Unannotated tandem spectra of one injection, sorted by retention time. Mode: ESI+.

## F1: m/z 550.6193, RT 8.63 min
298.3504 (100); 384.7362 (57); 299.3466 (39); 282.2740 (25); 233.1889 (24); 89.0662 (23); 506.6751 (22); 548.2818 (21); 548.4905 (21); 273.1831 (19)

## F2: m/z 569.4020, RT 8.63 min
117.0889 (100); 284.8203 (52); 244.1715 (44); 544.6068 (44); 184.8607 (37); 554.3846 (37); 80.9495 (36); 514.3508 (36); 273.1870 (33); 248.1609 (32)

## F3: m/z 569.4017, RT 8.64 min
186.1264 (100); 566.5764 (81); 564.0681 (42); 376.8236 (41); 117.0917 (40); 175.1328 (37); 284.7584 (37); 495.2321 (37); 81.0253 (36); 221.2363 (36)

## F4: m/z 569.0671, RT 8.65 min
186.1219 (100); 273.1841 (100); 157.1042 (82); 117.0918 (66); 566.5644 (62); 564.3945 (61); 360.7935 (57); 233.1682 (51); 546.8654 (51); 215.1494 (42)

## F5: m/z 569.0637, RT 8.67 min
273.1861 (100); 244.1615 (96); 302.2083 (95); 282.2734 (93); 215.1415 (79); 447.2907 (72); 310.3060 (67); 81.0313 (61); 559.3317 (61); 352.7862 (60)

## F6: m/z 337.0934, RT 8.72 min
335.2309 (100); 200.9644 (95); 169.0356 (84); 163.0778 (65); 168.0138 (53); 135.0423 (51); 168.0390 (44); 311.1432 (40); 242.8499 (37)

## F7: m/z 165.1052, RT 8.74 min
124.0879 (100); 125.0804 (17); 102.0295 (9); 136.1015 (7); 123.0925 (6); 120.0697 (5); 134.9833 (4); 107.0595 (4); 148.0643 (4)

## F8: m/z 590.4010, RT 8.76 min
590.4014 (100); 587.5474 (57); 588.5502 (40); 588.3484 (14); 586.7994 (12); 457.3600 (12); 186.1172 (12); 571.0458 (12); 220.0832 (10); 588.3826 (10)

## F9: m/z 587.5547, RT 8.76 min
587.5506 (100); 184.8838 (18); 226.9494 (17); 352.7992 (16); 284.8155 (15); 190.9066 (13); 370.7956 (13); 388.8555 (13); 346.7886 (13); 380.8325 (13)

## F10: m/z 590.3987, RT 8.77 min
590.4010 (100); 587.5489 (40); 588.5511 (28); 117.0925 (9); 429.2846 (7); 233.1708 (5); 273.1837 (5); 544.6508 (5); 284.8140 (5); 587.2673 (5)

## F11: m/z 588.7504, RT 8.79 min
244.1722 (100); 117.0907 (89); 99.0821 (68); 175.1406 (67); 186.0992 (61); 446.7142 (59); 585.4681 (55); 80.9511 (53); 343.1756 (51); 284.8215 (49)

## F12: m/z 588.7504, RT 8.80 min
117.0906 (100); 81.0316 (98); 233.1721 (79); 186.1212 (76); 284.8168 (72); 157.1005 (63); 184.8901 (63); 117.0717 (50); 346.7936 (49); 244.1703 (42)

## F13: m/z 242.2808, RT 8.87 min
184.8894 (100); 174.9796 (36); 141.1636 (35); 233.8967 (32); 99.1159 (29)

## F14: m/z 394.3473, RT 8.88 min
394.3520 (100); 90.9769 (38); 184.8891 (22); 226.9479 (15); 134.0974 (12); 83.0876 (11); 257.9594 (10); 195.1095 (8); 190.0174 (8); 295.0768 (8)

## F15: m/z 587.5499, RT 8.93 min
587.5494 (100); 80.9475 (1)

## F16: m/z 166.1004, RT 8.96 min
166.0988 (100); 124.0872 (60); 125.0723 (7); 126.0738 (4); 126.1195 (4); 125.0939 (4); 149.0905 (3); 80.9502 (3); 110.0827 (2); 116.9705 (2)

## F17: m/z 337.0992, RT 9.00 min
335.1875 (100); 201.9415 (83); 140.0549 (78); 314.6678 (78); 250.2249 (73); 132.9893 (71); 175.1048 (71); 165.1375 (68); 152.0051 (61); 121.1040 (59)

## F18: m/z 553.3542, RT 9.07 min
550.6260 (100); 551.6360 (60); 216.9255 (8); 184.8870 (4); 170.8991 (3); 195.0944 (3); 298.3556 (3); 80.9497 (3); 190.9001 (3); 551.3505 (3)

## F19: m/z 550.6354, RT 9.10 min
550.6293 (100); 298.3492 (16); 547.3810 (3); 216.9232 (2); 124.0856 (2); 211.0464 (2); 479.4021 (2); 190.0189 (2); 298.3044 (2); 435.0676 (2)

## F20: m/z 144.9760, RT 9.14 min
121.9658 (100); 131.9606 (14); 123.9680 (7); 104.0441 (4); 103.9603 (3); 122.9763 (2); 116.9765 (2)

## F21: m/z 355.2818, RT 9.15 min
355.2823 (100); 216.9226 (12); 353.3694 (11); 214.1761 (10); 212.0343 (8); 226.9428 (8); 157.9514 (7); 184.8784 (7); 218.9170 (7); 231.1328 (7)

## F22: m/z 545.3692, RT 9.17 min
545.3663 (100); 80.9492 (17); 208.8836 (13); 352.8019 (13); 160.9702 (11); 193.1190 (11); 90.9816 (10); 309.1950 (9); 164.9135 (8); 261.1616 (8)

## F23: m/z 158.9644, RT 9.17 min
90.9771 (100); 91.9773 (6); 115.9644 (5)

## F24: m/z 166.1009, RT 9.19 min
166.0979 (100); 124.0881 (64); 125.0805 (15); 84.0431 (4); 149.0799 (4); 148.0911 (4); 120.0799 (3); 125.0595 (3); 107.0592 (3); 119.0732 (3)

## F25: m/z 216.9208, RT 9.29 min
80.9502 (100); 90.9818 (72); 132.0612 (58); 177.1127 (45); 180.1349 (39); 199.1260 (33); 148.9335 (31); 175.1151 (30); 191.0941 (30); 134.0663 (28)

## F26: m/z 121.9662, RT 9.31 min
121.9668 (100); 83.0688 (18); 82.0669 (17); 108.0686 (17); 106.0630 (8)

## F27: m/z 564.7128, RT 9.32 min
282.2783 (100); 310.3119 (98); 226.9489 (74); 564.7129 (56); 158.9649 (35); 561.3146 (24); 515.3226 (20); 562.3401 (19); 352.8002 (18); 283.2886 (17)

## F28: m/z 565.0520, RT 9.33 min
565.0493 (100); 226.9524 (56); 282.2814 (50); 310.3119 (42); 158.9682 (41); 311.3131 (30); 90.9775 (26); 563.3863 (26); 352.7985 (19); 327.3381 (18)

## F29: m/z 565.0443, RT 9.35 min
226.9505 (100); 565.0488 (100); 282.2773 (63); 310.3109 (52); 299.3058 (47); 158.9612 (41); 563.3750 (38); 362.9221 (31); 352.8016 (30); 90.9808 (26)

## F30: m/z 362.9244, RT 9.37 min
90.9773 (100); 226.9543 (74); 158.9621 (71); 361.1505 (41); 361.2159 (25); 227.9531 (20); 227.9836 (17); 265.1729 (16); 196.9545 (16); 244.0423 (14)

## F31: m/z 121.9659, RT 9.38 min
121.9659 (100); 82.0709 (11)

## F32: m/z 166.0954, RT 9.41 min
166.0977 (100); 124.0878 (69); 125.0867 (6); 148.0868 (6); 125.0642 (4); 84.0452 (4); 149.0550 (3); 151.0719 (3); 82.0253 (3); 132.0707 (3)

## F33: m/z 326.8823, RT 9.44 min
90.9770 (100); 158.9658 (40); 108.9907 (9); 309.1809 (8); 85.1038 (6); 208.9144 (5); 261.8920 (5); 279.8994 (5); 200.0028 (5); 261.1075 (5)

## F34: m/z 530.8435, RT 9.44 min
226.9515 (100); 90.9769 (39); 158.9640 (30); 227.9547 (15); 190.9051 (14); 362.9254 (10); 191.8990 (10); 295.7959 (9); 239.0903 (8); 226.8957 (8)

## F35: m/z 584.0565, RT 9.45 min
582.3711 (100); 584.0631 (68); 248.8618 (40); 184.8896 (35); 263.9556 (35); 416.7747 (32); 235.9580 (29); 353.9183 (29); 80.9492 (28); 191.9041 (26)

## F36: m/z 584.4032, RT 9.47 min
584.3981 (100); 582.3709 (53); 190.9061 (18); 226.9489 (18); 582.8367 (18); 582.8937 (16); 498.8680 (15); 448.8145 (13); 582.3196 (13); 132.9892 (11)

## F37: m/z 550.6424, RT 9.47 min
298.3443 (100); 158.9637 (89); 299.3575 (59); 216.9191 (57); 80.9467 (53); 541.6270 (36); 286.8206 (31); 548.6110 (30); 319.0070 (29); 444.9297 (28)

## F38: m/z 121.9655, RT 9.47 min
121.9668 (100); 122.0963 (81); 122.0719 (34); 120.9891 (12); 121.0770 (9)

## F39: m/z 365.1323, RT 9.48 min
365.1357 (100); 90.9765 (26); 226.9499 (25); 158.9632 (23); 252.8738 (8); 305.1671 (7); 235.0599 (6); 270.8592 (6); 251.0285 (6); 129.9901 (5)

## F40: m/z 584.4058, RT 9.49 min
584.3976 (100); 582.8680 (39); 582.3586 (36); 216.9224 (24); 226.9564 (24); 81.0364 (15); 263.9484 (14); 581.2799 (12); 496.8969 (12); 264.1911 (11)

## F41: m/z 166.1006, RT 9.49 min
124.0875 (100); 166.0985 (90); 148.0871 (9); 125.0740 (8); 120.0814 (7); 83.0633 (6); 123.0898 (4); 150.0195 (4); 108.0831 (4); 135.0818 (4)

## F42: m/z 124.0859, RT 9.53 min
124.0872 (100); 83.0615 (2)

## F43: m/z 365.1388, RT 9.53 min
158.9639 (100); 226.9481 (77); 90.9759 (73); 305.1425 (41); 363.2147 (37); 185.0515 (35); 309.1701 (28); 227.9361 (27); 162.9135 (26); 195.1411 (26)

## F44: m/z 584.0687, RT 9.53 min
584.0638 (100); 582.3742 (20); 80.9505 (11); 250.8515 (10); 582.3315 (9); 206.1495 (9); 177.1191 (8); 216.9277 (8); 399.9430 (8); 493.4200 (8)

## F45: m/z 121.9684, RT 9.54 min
121.9673 (100); 78.0865 (20)

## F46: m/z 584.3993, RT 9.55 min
584.3954 (100); 582.3691 (68); 248.8597 (25); 184.8873 (22); 263.9623 (18); 581.3664 (17); 580.4060 (16); 258.9067 (14); 415.2077 (14); 419.0460 (12)

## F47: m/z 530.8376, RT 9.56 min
226.9516 (100); 90.9772 (16); 252.8732 (8); 116.0215 (8); 158.9620 (7); 343.8952 (5); 480.7960 (5); 362.9302 (5); 184.8842 (4); 191.0176 (4)

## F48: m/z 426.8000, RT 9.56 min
90.9770 (100); 226.9530 (19); 181.0844 (11); 425.2113 (10); 354.8841 (9); 258.8946 (8); 408.3835 (8); 166.1103 (8); 97.1043 (7); 385.1813 (7)

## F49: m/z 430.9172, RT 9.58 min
226.9525 (100); 90.9783 (36); 429.2846 (30); 158.9625 (25); 428.3167 (13); 226.8844 (11); 238.9284 (9); 294.9474 (9); 429.2132 (9); 311.2770 (9)

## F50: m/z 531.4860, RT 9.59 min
226.9517 (100); 531.4920 (50); 158.9628 (16); 90.9777 (16); 529.3677 (6); 228.9557 (5); 189.0273 (5); 195.9784 (5); 227.9666 (5); 190.0180 (4)

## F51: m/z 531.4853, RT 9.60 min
531.4854 (100); 226.9527 (35); 90.9764 (10); 158.9625 (5); 226.9261 (5); 529.3970 (3); 263.9581 (3); 417.2444 (2); 147.0140 (2); 195.9643 (2)

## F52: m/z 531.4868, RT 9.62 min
531.4862 (100); 226.9510 (13); 90.9767 (4); 362.9203 (2); 190.8993 (1); 227.9576 (1); 158.9608 (1); 174.9929 (1); 108.9926 (1); 190.0264 (1)

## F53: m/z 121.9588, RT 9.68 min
96.0809 (100)

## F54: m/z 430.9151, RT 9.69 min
226.9508 (100); 90.9796 (23); 158.9630 (19); 429.2830 (17); 429.3209 (14); 407.0681 (7); 184.8903 (7); 362.9158 (6); 295.8917 (6); 80.9502 (6)

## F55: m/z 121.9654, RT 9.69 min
121.9651 (100); 76.0694 (9)

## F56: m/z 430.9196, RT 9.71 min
226.9521 (100); 90.9775 (44); 158.9600 (23); 429.2920 (13); 184.8899 (10); 362.9221 (10); 226.9118 (9); 196.8649 (6); 429.2627 (6); 292.3656 (5)

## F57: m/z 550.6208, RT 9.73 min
298.3501 (100); 216.9207 (31); 226.9570 (25); 140.0727 (17); 267.1176 (14); 158.9630 (12); 185.8884 (12); 384.9574 (12); 465.2585 (12); 299.3464 (12)

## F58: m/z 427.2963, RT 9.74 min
90.9782 (100); 226.9502 (45); 427.2997 (41); 258.8900 (16); 425.1262 (14); 190.8967 (13); 258.9563 (12); 242.2939 (11); 243.0858 (10); 425.2199 (10)

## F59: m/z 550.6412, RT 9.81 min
298.3475 (100); 216.9264 (48); 158.9650 (41); 226.9548 (40); 282.2918 (30); 296.3255 (29); 241.1095 (25); 528.8224 (25); 80.9488 (24); 243.9386 (21)

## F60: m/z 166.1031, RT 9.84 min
124.0875 (100); 125.0819 (22); 83.0616 (13); 126.0708 (8); 84.0470 (6); 109.0556 (6); 120.9733 (6); 150.1020 (4); 80.9494 (4); 141.0662 (4)

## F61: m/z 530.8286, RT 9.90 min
226.9524 (100); 158.9642 (31); 90.9765 (15); 190.0163 (8); 195.9734 (8); 438.8714 (8); 257.1417 (7); 330.9741 (7); 217.9345 (6); 416.9156 (6)

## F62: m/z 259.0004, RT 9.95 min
90.9766 (100); 104.0029 (11); 87.9770 (10); 147.0085 (8); 191.0131 (7); 155.9662 (6); 159.0839 (6); 105.0122 (6); 190.0260 (6); 232.1461 (5)

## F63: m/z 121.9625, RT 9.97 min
77.1054 (100); 80.0471 (100)

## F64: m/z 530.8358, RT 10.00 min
226.9514 (100); 158.9644 (19); 90.9767 (16); 226.8372 (9); 529.3232 (9); 362.9271 (8); 105.0019 (8); 326.9469 (8); 254.1280 (7); 528.4011 (7)

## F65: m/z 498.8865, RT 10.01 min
226.9536 (100); 158.9633 (28); 241.9891 (8); 226.9126 (7); 90.9755 (7); 311.1646 (5); 496.2421 (5); 133.0416 (5); 497.2321 (5); 497.3846 (5)

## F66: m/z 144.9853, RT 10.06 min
121.9661 (100); 144.9828 (33); 131.9624 (17); 103.9558 (3); 123.9656 (2); 104.0491 (2)

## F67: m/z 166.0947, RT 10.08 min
124.0871 (100); 125.0837 (14); 107.0554 (9); 149.0760 (8); 148.0983 (7); 124.0491 (4); 83.0610 (4); 89.0810 (4); 150.0166 (3); 151.0109 (3)

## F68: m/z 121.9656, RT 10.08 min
121.9655 (100); 122.0698 (12); 121.9395 (9); 121.0776 (6)

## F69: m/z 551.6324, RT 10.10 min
551.6327 (100); 298.3454 (26); 299.3504 (7); 158.9638 (7); 111.1129 (4); 381.1997 (4); 90.9609 (4); 184.8887 (4); 415.0123 (4); 534.5087 (4)

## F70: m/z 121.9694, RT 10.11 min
121.9660 (100); 98.9514 (6); 105.0711 (4)

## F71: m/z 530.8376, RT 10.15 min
226.9512 (100); 90.9782 (33); 158.9634 (23); 362.9312 (10); 462.9997 (8); 383.9071 (8); 272.9865 (7); 309.0257 (7); 269.0010 (7); 368.8913 (7)

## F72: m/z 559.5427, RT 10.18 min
226.9511 (100); 90.9770 (46); 226.9164 (28); 158.9642 (26); 284.8054 (23); 354.8861 (22); 515.3149 (22); 422.9762 (22); 324.0630 (20); 354.9231 (20)

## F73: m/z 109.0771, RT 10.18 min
109.0764 (100); 93.0585 (5)

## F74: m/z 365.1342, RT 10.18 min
365.1365 (100); 158.9651 (62); 226.9527 (46); 90.9782 (29); 297.0009 (12); 184.8919 (10); 221.1287 (6); 321.9215 (6); 161.0218 (5); 231.0296 (5)

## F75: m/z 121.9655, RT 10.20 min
121.9656 (100); 122.0970 (37); 121.0732 (11); 121.0862 (10)

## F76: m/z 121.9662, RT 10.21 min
121.9660 (100); 122.0697 (23); 120.9871 (12); 121.0813 (10); 122.0917 (7)

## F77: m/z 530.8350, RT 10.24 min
226.9519 (100); 158.9620 (21); 90.9787 (15); 294.9400 (6); 328.1840 (6); 152.0087 (5); 529.0221 (5); 350.1681 (5); 362.9197 (5); 463.0063 (5)

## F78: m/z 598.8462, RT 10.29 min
226.9508 (100); 504.9250 (35); 158.9652 (25); 294.9426 (22); 362.9296 (20); 368.9486 (19); 90.9803 (18); 596.3842 (17); 386.9625 (15); 300.9508 (15)

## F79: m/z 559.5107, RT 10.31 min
559.5154 (100); 226.9542 (17); 90.9761 (13); 216.9219 (9); 352.9005 (8); 190.0302 (8); 169.0376 (7); 208.9283 (5); 430.3015 (5); 158.9639 (5)

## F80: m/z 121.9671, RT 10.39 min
121.9669 (100); 107.0623 (6)

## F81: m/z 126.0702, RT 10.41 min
124.0898 (100); 112.9521 (46); 83.0882 (39); 124.1316 (35); 111.0694 (28)

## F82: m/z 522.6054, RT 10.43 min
522.6011 (100); 226.9554 (14); 331.9413 (11); 355.2411 (9); 284.9717 (8); 290.9545 (8); 354.9875 (7); 451.9210 (7); 135.0091 (7); 215.1483 (7)

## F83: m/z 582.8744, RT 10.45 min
282.2795 (100); 537.5380 (93); 582.8697 (57); 226.9537 (45); 283.2815 (40); 263.9593 (36); 467.9210 (27); 299.3038 (26); 399.9380 (26); 309.1324 (21)

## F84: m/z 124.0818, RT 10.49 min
83.0616 (100); 84.0570 (40); 84.0826 (26)

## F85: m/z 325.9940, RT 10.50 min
90.9779 (100); 158.9651 (51); 190.9024 (14); 147.0104 (6); 255.9278 (6); 280.9858 (5); 191.0143 (5); 257.0001 (5); 279.8429 (5); 203.0340 (5)

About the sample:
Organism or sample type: Homo sapiens
Acquired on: impact
Sample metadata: extract: ethanol-water (9:1); clinical group: healthy; method: C18 reverse phase, ESI positive, Maxis Impact HD; time: day 0; material: feces
Title: Malawi Legume Study
Keywords: Stool, metabolomics
